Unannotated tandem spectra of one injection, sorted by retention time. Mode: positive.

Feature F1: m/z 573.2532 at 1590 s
(573.2504,999) (502.2454,12) (501.2288,160) (485.2006,37) (457.1944,13) (359.7311,13) (345.1398,16) (344.1418,37) (343.1344,286) (288.8438,11) (271.1169,77) (253.1057,25) (184.0643,11) (137.0140,14)

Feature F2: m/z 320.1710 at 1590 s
(292.1624,128) (220.9058,69) (202.9055,685) (199.8522,165) (183.9019,281) (183.0824,203) (154.0239,106) (146.0977,134) (130.8886,297) (128.9568,148) (110.0389,106) (101.0463,281) (100.9284,158) (100.0455,999)

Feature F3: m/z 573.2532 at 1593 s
(573.2513,999) (503.2401,30) (502.2280,77) (501.2325,79) (485.1804,14) (429.6814,12) (403.1776,11) (344.1371,85) (343.1370,345) (342.1168,17) (289.1289,33) (271.1150,21) (136.0734,17) (108.0146,15)

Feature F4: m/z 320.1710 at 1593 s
(202.9526,67) (202.9099,237) (182.9091,142) (171.0611,149) (168.9241,61) (168.8977,64) (165.9058,64) (162.9061,126) (152.8998,326) (140.9311,64) (125.0559,185) (122.9897,288) (101.9532,71) (100.0484,999)

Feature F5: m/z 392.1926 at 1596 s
(320.7976,88) (251.8108,88) (242.1266,51) (242.0854,142) (224.9775,449) (194.1019,83) (175.8670,51) (172.8590,110) (154.9671,117) (132.9541,210) (113.8824,65) (102.0516,246) (100.9953,109) (100.0451,999)

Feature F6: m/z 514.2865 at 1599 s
(418.1797,100) (416.4377,151) (399.1177,114) (333.1678,221) (298.8615,96) (295.1207,182) (238.1024,299) (212.9281,100) (201.9939,143) (199.1205,138) (161.1041,110) (161.0528,321) (127.0777,908) (100.0501,999)

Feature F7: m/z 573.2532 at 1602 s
(573.2518,999) (519.2940,13) (502.2346,52) (501.2318,151) (485.2122,20) (394.7893,12) (344.1395,43) (343.1366,254) (325.1180,18) (289.1188,11) (271.1193,36) (254.1038,16) (253.1110,26) (152.0400,10)

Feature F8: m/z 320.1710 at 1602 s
(258.8695,258) (241.8633,183) (220.9174,278) (214.8564,889) (202.9161,109) (173.1274,354) (145.0974,192) (137.9926,266) (130.9980,415) (129.0681,303) (129.0181,145) (125.0642,265) (101.0535,544) (100.0484,999)

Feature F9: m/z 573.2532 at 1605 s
(573.2521,999) (502.2431,58) (501.2271,167) (485.1975,45) (345.1491,41) (344.1377,75) (343.1346,240) (325.1211,23) (272.1088,20) (271.1145,38) (249.0320,22) (155.0883,14) (140.0583,15) (135.0717,16)

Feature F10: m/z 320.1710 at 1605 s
(256.8522,144) (202.9126,999) (186.1317,178) (168.9862,266) (162.2110,173) (159.9123,152) (159.0699,523) (145.0979,131) (140.9458,291) (129.0420,134) (128.9492,167) (125.0608,142) (101.0479,822) (100.0488,716)

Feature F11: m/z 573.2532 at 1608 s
(573.2520,999) (502.2299,64) (501.2332,127) (344.1335,45) (343.1370,428) (301.1266,21) (289.1288,34) (272.1171,24) (271.1144,67) (253.0985,22) (242.1100,17) (151.0412,20) (115.0376,22) (110.0339,17)

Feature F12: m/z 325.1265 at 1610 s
(243.0898,999) (220.9430,718) (220.9134,831) (184.8992,888) (183.1154,493) (176.8842,360) (171.0639,307) (159.1165,513) (158.9137,405) (151.1523,374) (136.1237,693) (122.0411,288) (122.0121,733) (114.9798,527)

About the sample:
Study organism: Homo sapiens
Acquired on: 6530 QTOF
Data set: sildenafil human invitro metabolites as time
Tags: sildenafil, metabolism
